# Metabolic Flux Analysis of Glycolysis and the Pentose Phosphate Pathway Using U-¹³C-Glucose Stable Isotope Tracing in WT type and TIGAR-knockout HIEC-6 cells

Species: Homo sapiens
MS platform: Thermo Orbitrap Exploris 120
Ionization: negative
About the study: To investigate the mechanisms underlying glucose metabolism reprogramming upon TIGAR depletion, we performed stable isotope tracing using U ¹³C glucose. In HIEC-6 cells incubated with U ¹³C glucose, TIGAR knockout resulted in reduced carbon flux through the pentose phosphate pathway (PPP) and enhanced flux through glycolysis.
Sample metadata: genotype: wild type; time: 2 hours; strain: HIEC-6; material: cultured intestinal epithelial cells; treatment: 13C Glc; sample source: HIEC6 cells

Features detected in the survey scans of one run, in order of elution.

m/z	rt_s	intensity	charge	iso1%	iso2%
190.9860	228	3.0e5	-	-	-
191.9838	228	7.3e5	-	-	-
195.9058	228	2.9e5	1	15	-
211.0823	228	2.5e5	-	-	-
118.9695	228	2.2e5	-	-	-
112.9225	229	2.8e5	-	-	-
141.0169	229	2.1e6	-	-	-
194.9058	229	1.9e6	-	-	-
163.8403	229	7.9e5	-	-	-
98.9491	229	4.1e5	-	-	-
132.9002	229	3.2e5	-	-	-
235.9804	230	1.9e5	-	-	-
116.9725	230	7.0e5	-	-	-
187.8847	230	2.9e5	-	-	-
135.8948	230	9.4e5	-	-	-
92.9280	230	4.3e5	-	-	-
94.9251	230	2.7e5	-	-	-
164.8396	230	2.4e5	-	-	-
89.0244	230	9.1e5	-	-	-
117.9287	230	4.5e5	-	-	-
132.9002	231	5.4e5	-	-	-
159.9392	231	3.3e5	-	-	-
135.8948	231	1.2e6	-	-	-
162.8425	231	2.9e5	-	-	-
190.9860	231	2.9e5	-	-	-
114.9341	231	2.3e5	-	-	-
217.0030	231	6.5e5	-	-	-
116.9725	231	5.4e5	-	-	-
167.8343	231	1.2e6	-	-	-
160.9355	231	5.6e5	-	-	-
168.8362	231	4.4e5	-	-	-
167.8344	232	2.0e6	-	-	-
322.0691	232	1.5e6	1	9	-
295.0501	232	1.3e6	1	13	33
311.0240	232	8.4e5	1	11	42
170.8332	232	7.3e5	-	-	-
159.9392	232	6.3e5	-	-	-
172.8301	232	4.1e5	-	-	-
338.0431	232	4.1e5	-	-	-
120.0316	232	2.2e5	-	-	-
144.8664	232	5.3e5	-	-	-
190.8592	232	4.2e5	-	-	-
146.8634	232	3.2e5	-	-	-
452.0071	232	2.2e5	1	32	-
331.9826	232	1.5e6	-	-	-
392.9816	232	4.8e5	-	-	-
283.2643	232	4.0e5	-	-	-
595.1491	232	2.6e5	-	-	-
499.1776	232	2.3e5	-	-	-
335.0685	233	1.5e6	-	-	-
773.2268	233	8.6e5	-	-	-
789.2007	233	8.1e5	-	-	-
571.0843	233	6.4e5	-	-	-
99.9258	233	5.0e5	-	-	-
85.5790	233	4.1e5	-	-	-
567.0863	233	3.7e5	-	-	-
1027.2986	233	2.9e5	-	-	-
1033.3064	233	2.7e5	-	-	-
85.4681	233	2.3e5	-	-	-
772.2046	233	2.0e6	1	49	-
757.2524	233	4.2e5	-	-	-
235.9789	233	3.0e5	-	-	-
532.1075	233	1.1e6	-	-	-
132.0303	233	4.8e5	-	-	-
354.0300	234	1.7e6	-	-	-
335.0223	234	1.2e6	-	-	-
531.1098	234	5.0e5	-	-	-
281.0984	234	4.6e5	-	-	-
355.0276	234	7.4e5	-	-	-
240.0844	234	6.2e5	-	-	-
236.8460	234	6.0e5	-	-	-
237.3058	234	4.8e5	-	-	-
607.1751	234	4.5e5	-	-	-
774.2035	234	3.2e5	-	-	-
511.2191	234	1.0e6	-	-	-
237.3371	234	6.6e5	-	-	-
835.8675	234	3.5e5	-	-	-
237.3392	234	9.1e5	-	-	-
236.8434	234	8.5e5	-	-	-
494.1924	234	4.9e5	-	-	-
607.1830	234	4.3e5	-	-	-
735.2717	234	4.2e5	-	-	-
136.0072	234	4.1e5	-	-	-
516.1458	235	4.0e5	-	-	-
411.1555	235	9.7e5	-	-	-
338.0206	235	7.5e5	-	-	-
499.1778	235	5.5e5	-	-	-
116.0717	235	4.3e5	-	-	-
977.9044	235	3.3e5	-	-	-
353.0322	235	1.4e6	-	-	-
272.9820	235	6.9e5	-	-	-
341.9687	235	4.6e5	-	-	-
500.1712	235	3.8e5	-	-	-
384.9715	236	4.9e5	-	-	-
134.8970	236	3.2e5	-	-	-
216.8537	236	1.1e6	-	-	-
108.0294	236	5.9e5	-	-	-
85.5790	236	4.0e5	-	-	-
92.0345	236	3.9e5	-	-	-
706.1718	236	3.9e5	-	-	-
774.2293	236	3.7e5	-	-	-
504.0497	236	2.8e5	-	-	-
256.2361	236	2.0e5	-	-	-
165.0508	236	2.0e5	-	-	-
191.9838	236	9.6e5	-	-	-
209.0770	236	6.2e5	-	-	-
757.2524	236	5.8e5	-	-	-
168.9894	236	5.8e5	-	-	-
217.8538	236	3.0e5	-	-	-
209.1547	236	2.9e5	-	-	-
650.0443	236	2.3e5	-	-	-
135.8948	237	1.6e6	1	7	-
255.2330	237	7.2e5	-	-	-
99.9258	237	4.1e5	-	-	-
620.2342	237	3.4e5	-	-	-
392.9815	237	3.0e5	-	-	-
567.0866	237	3.0e5	-	-	-
330.9893	237	2.9e5	-	-	-
364.9644	237	2.7e5	-	-	-
595.1489	237	2.5e5	-	-	-
218.9582	237	2.5e5	-	-	-
174.8286	237	1.9e5	-	-	-
194.9058	237	8.9e5	-	-	-
146.8634	237	5.6e5	-	-	-
237.0851	237	5.2e5	-	-	-
120.0316	237	2.4e5	-	-	-
281.2485	237	2.3e5	-	-	-
95.0251	237	2.1e5	-	-	-
313.0212	237	2.0e5	-	-	-
451.0092	237	2.0e5	-	-	-
144.8664	237	8.2e5	-	-	-
190.8592	237	7.9e5	-	-	-
132.9002	237	7.8e5	-	-	-
192.8563	237	5.9e5	-	-	-
311.0241	237	4.5e5	-	-	-
338.0431	237	2.1e5	-	-	-
143.9156	237	2.1e5	-	-	-
436.0328	237	1.9e5	-	-	-
295.0501	238	1.9e6	1	9	31
236.9713	238	1.9e6	-	-	-
322.0691	238	1.9e6	1	9	-
170.8332	238	6.6e5	-	-	-
137.8919	238	5.4e5	-	-	-
172.8300	238	3.5e5	-	-	-
159.9392	238	8.7e5	-	-	-
98.9490	238	4.3e5	-	-	-
92.9280	238	3.3e5	-	-	-
238.9688	238	3.1e5	-	-	-
238.9128	238	2.2e5	-	-	-
255.0648	238	2.2e5	-	-	-
210.9313	238	2.2e5	-	-	-
94.9251	238	2.0e5	-	-	-
117.9287	238	1.4e6	-	-	-
89.0244	238	9.3e5	-	-	-
114.9341	238	5.7e5	-	-	-
118.9269	238	3.8e5	-	-	-
118.9694	238	3.1e5	-	-	-
112.9856	238	2.6e5	-	-	-
154.9474	238	2.1e5	-	-	-
119.9470	238	2.0e5	-	-	-
401.0975	238	1.2e6	-	-	-
119.0170	238	3.9e5	-	-	-
130.0510	238	2.5e5	-	-	-
375.9353	238	2.3e5	-	-	-
317.9766	239	1.8e6	-	-	-
565.1038	239	1.8e6	-	-	-
649.0095	239	1.5e6	-	-	-
647.1068	239	1.3e6	-	-	-
398.9820	239	1.2e6	-	-	-
731.0123	239	1.1e6	-	-	-
567.0063	239	1.1e6	-	-	-
729.1100	239	1.0e6	-	-	-
316.9788	239	8.1e5	-	-	-
811.1128	239	7.1e5	-	-	-
509.0214	239	6.4e5	-	-	-
813.0152	239	4.6e5	-	-	-
457.9385	239	2.6e5	-	-	-
563.9859	239	1.5e6	-	-	-
562.9879	239	9.3e5	-	-	-
283.0284	239	3.6e5	-	-	-
305.0103	239	1.6e6	-	-	-
201.0255	239	1.0e6	-	-	-
223.0280	239	7.8e5	-	-	-
610.9879	240	2.0e6	-	-	-
305.0321	240	1.9e6	-	-	-
446.9818	240	1.8e6	-	-	-
528.9846	240	1.8e6	-	-	-
609.9943	240	1.5e6	-	-	-
937.0027	240	1.3e6	-	-	-
127.0013	240	1.2e6	-	-	-
774.0007	240	7.1e5	-	-	-
387.0422	240	1.7e6	-	-	-
537.0169	240	1.7e6	-	-	-
373.0104	240	1.4e6	-	-	-
1031.5287	240	6.8e5	-	-	-
141.0088	240	4.9e5	-	-	-
854.9999	240	1.9e6	-	-	-
727.9927	240	6.9e5	-	-	-
783.0253	240	6.7e5	-	-	-
1014.5309	240	6.4e5	-	-	-
1043.5519	240	1.7e6	2	115	-
455.0136	240	1.3e6	-	-	-
88.6722	240	9.6e5	-	-	-
137.7589	240	7.4e5	-	-	-
990.0254	241	1.3e6	-	-	-
879.5458	241	1.2e6	-	-	-
607.1855	241	1.0e6	-	-	-
1019.0043	241	6.0e5	-	-	-
203.0741	241	1.2e6	-	-	-
645.9894	241	9.7e5	-	-	-
527.9912	241	9.2e5	-	-	-
200.9726	241	9.2e5	-	-	-
1003.5535	241	8.4e5	-	-	-
964.0549	241	8.3e5	-	-	-
96.7570	241	7.9e5	-	-	-
106.7838	241	1.7e6	-	-	-
619.0194	241	1.6e6	-	-	-
701.0223	241	1.2e6	-	-	-
774.9943	241	9.4e5	-	-	-
1031.0275	241	8.7e5	-	-	-
76.2561	241	8.1e5	-	-	-
158.2597	241	5.5e5	-	-	-
124.0016	241	9.1e5	-	-	-
482.9868	241	8.8e5	-	-	-
269.8585	241	5.1e5	-	-	-
291.0075	242	1.3e6	-	-	-
117.2580	242	7.2e5	-	-	-
472.0370	243	1.2e6	-	-	-
158.2600	243	5.7e5	-	-	-
981.0478	243	4.9e5	-	-	-
780.0315	243	1.8e6	-	-	-
178.7610	243	6.2e5	-	-	-
944.0371	243	7.2e5	-	-	-
97.7837	243	6.2e5	-	-	-
649.0096	243	5.6e5	-	-	-
534.0225	244	1.7e6	-	-	-
932.0265	244	1.3e6	-	-	-
962.5515	244	8.5e5	-	-	-
370.0166	244	2.0e6	-	-	-
698.0283	244	2.0e6	-	-	-
633.0008	244	1.6e6	-	-	-
862.0336	244	1.0e6	-	-	-
990.0734	244	1.9e6	-	-	-
567.0065	244	7.2e5	-	-	-
137.7590	244	6.7e5	-	-	-
410.9872	245	1.2e6	-	-	-
76.2561	245	7.8e5	-	-	-
715.0063	245	9.6e5	-	-	-
390.0337	245	1.2e6	-	-	-
70.4491	246	1.9e6	-	-	-
1014.0294	246	1.8e6	-	-	-
469.0071	246	1.7e6	-	-	-
891.0252	246	1.7e6	-	-	-
800.0492	246	1.3e6	-	-	-
117.2580	246	5.9e5	-	-	-
882.0524	246	1.0e6	-	-	-
76.2560	246	7.8e5	-	-	-
387.0430	246	2.0e6	-	-	-
96.7570	246	7.1e5	-	-	-
731.0118	246	7.0e5	-	-	-
551.0602	246	2.0e6	-	-	-
633.0687	246	1.5e6	-	-	-
469.0508	246	1.5e6	-	-	-
1014.5304	247	1.0e6	-	-	-
973.0279	247	1.8e6	-	-	-
856.0780	247	1.2e6	-	-	-
1043.5521	247	1.2e6	-	-	-
116.9286	247	1.8e6	-	-	-
259.0910	247	1.3e6	-	-	-
480.0008	247	5.7e5	-	-	-
305.0345	248	1.7e6	-	-	-
74.0247	248	2.0e6	-	-	-
305.0137	248	1.6e6	-	-	-
964.0553	248	9.7e5	-	-	-
938.0813	248	9.2e5	-	-	-
308.0309	248	5.6e5	-	-	-
387.0089	249	1.7e6	-	-	-
469.0070	249	1.4e6	-	-	-
114.9493	249	7.1e5	-	-	-
447.0348	249	6.3e5	-	-	-
97.6723	249	1.6e6	-	-	-
633.0009	249	1.2e6	-	-	-
974.0306	249	6.6e5	-	-	-
775.0787	249	8.4e5	-	-	-
610.9880	249	7.7e5	-	-	-
79.5607	249	1.3e6	-	-	-
223.0129	249	8.6e5	-	-	-
850.0225	250	9.9e5	-	-	-
740.0029	250	9.4e5	-	-	-
305.0360	250	1.7e6	-	-	-
973.5294	251	1.4e6	-	-	-
932.5281	251	6.7e5	-	-	-
985.5100	251	5.6e5	-	-	-
609.9939	251	5.3e5	-	-	-
387.0098	251	1.2e6	-	-	-
552.0497	251	6.9e5	-	-	-
99.0063	251	5.9e5	-	-	-
159.9392	251	5.0e5	-	-	-
97.7837	251	3.9e5	-	-	-
551.0603	252	1.3e6	-	-	-
1014.5304	252	7.1e5	-	-	-
986.0115	252	1.1e6	-	-	-
822.0060	252	9.2e5	-	-	-
114.9493	252	5.5e5	-	-	-
591.0245	252	4.2e5	-	-	-
482.9871	252	9.4e5	-	-	-
96.7571	252	4.6e5	-	-	-
634.0563	252	4.6e5	-	-	-
82.0035	252	3.5e5	-	-	-
263.0125	253	5.5e5	-	-	-
809.9957	253	5.0e5	-	-	-
76.2561	253	4.7e5	-	-	-
567.0062	253	8.4e5	-	-	-
610.9879	253	5.9e5	-	-	-
137.7589	253	3.6e5	-	-	-
731.0122	253	8.1e5	-	-	-
283.0285	253	7.0e5	-	-	-
201.0576	253	3.5e5	-	-	-
574.9935	254	2.0e6	-	-	-
365.0314	254	4.0e5	-	-	-
483.9869	254	3.8e5	-	-	-
580.0593	254	3.2e5	-	-	-
644.9910	254	9.0e5	-	-	-
904.0089	254	8.9e5	-	-	-
70.4491	254	7.9e5	-	-	-
657.9999	254	6.0e5	-	-	-
498.0556	254	3.1e5	-	-	-
509.0216	254	1.3e6	-	-	-
427.0186	254	8.0e5	-	-	-
319.0946	254	5.7e5	-	-	-
158.2600	254	2.6e5	-	-	-
209.0043	254	2.6e5	-	-	-
783.0257	254	2.4e5	-	-	-
492.9903	254	1.6e6	-	-	-
562.9879	254	1.1e6	-	-	-
345.0154	254	8.6e5	-	-	-
482.9797	254	6.8e5	-	-	-
591.0244	254	6.6e5	-	-	-
741.0042	254	3.4e5	-	-	-
235.9787	254	2.8e5	-	-	-
944.5083	255	5.5e5	-	-	-
726.9940	255	5.1e5	-	-	-
97.6723	255	4.8e5	-	-	-
271.0702	255	4.3e5	-	-	-
808.9973	255	3.9e5	-	-	-
218.9583	255	3.0e5	-	-	-
117.2580	255	2.4e5	-	-	-
649.0093	255	1.1e6	-	-	-
1031.0251	255	3.8e5	-	-	-
120.0316	255	3.0e5	-	-	-
1026.0100	255	6.7e5	2	65	-
563.9858	256	1.6e6	-	-	-
645.9888	256	1.1e6	1	34	-
944.0069	256	7.7e5	-	-	-
862.0040	256	7.5e5	-	-	-
850.0234	256	5.6e5	-	-	-
780.0010	256	4.4e5	-	-	-
821.5040	256	3.9e5	-	-	-
480.9850	256	2.0e6	-	-	-
727.9920	256	8.0e5	-	-	-
1037.9912	256	3.3e5	-	-	-
529.0696	256	3.2e5	-	-	-
607.1817	256	2.3e5	-	-	-
552.0499	256	2.3e5	-	-	-
317.9767	256	1.8e6	-	-	-
223.0275	256	5.8e5	-	-	-
873.9844	256	5.0e5	-	-	-
1045.0553	256	2.4e5	-	-	-
996.9893	256	4.6e5	-	-	-
915.9602	257	2.3e5	-	-	-
112.9225	257	2.0e5	-	-	-
398.9819	257	1.0e6	-	-	-
1002.0038	257	2.5e5	-	-	-
70.3376	257	2.0e6	-	-	-
403.0000	257	3.2e5	-	-	-
780.5028	257	2.2e5	-	-	-
191.9838	257	7.3e5	-	-	-
903.5067	257	5.1e5	-	-	-
833.4849	257	2.9e5	-	-	-
575.9969	257	2.9e5	-	-	-
400.9840	257	2.1e5	-	-	-
423.1120	258	1.9e6	1	15	-
316.9788	258	7.2e5	-	-	-
211.0757	258	4.3e5	-	-	-
955.9875	258	4.0e5	2	61	-
483.1331	258	3.0e5	-	-	-
832.9829	258	7.0e5	-	-	-
179.0561	258	2.8e5	-	-	-
926.9668	258	4.6e5	-	-	-
505.1150	258	3.2e5	-	-	-
238.9688	258	2.7e5	-	-	-
657.0606	258	2.4e5	-	-	-
305.0789	259	2.9e5	-	-	-
914.9866	259	5.2e5	-	-	-
932.0265	259	3.2e5	-	-	-
885.9654	259	2.9e5	-	-	-
709.9786	259	2.8e5	-	-	-
967.9681	259	3.4e5	-	-	-
328.9844	259	3.2e5	-	-	-
791.9817	259	5.8e5	-	-	-
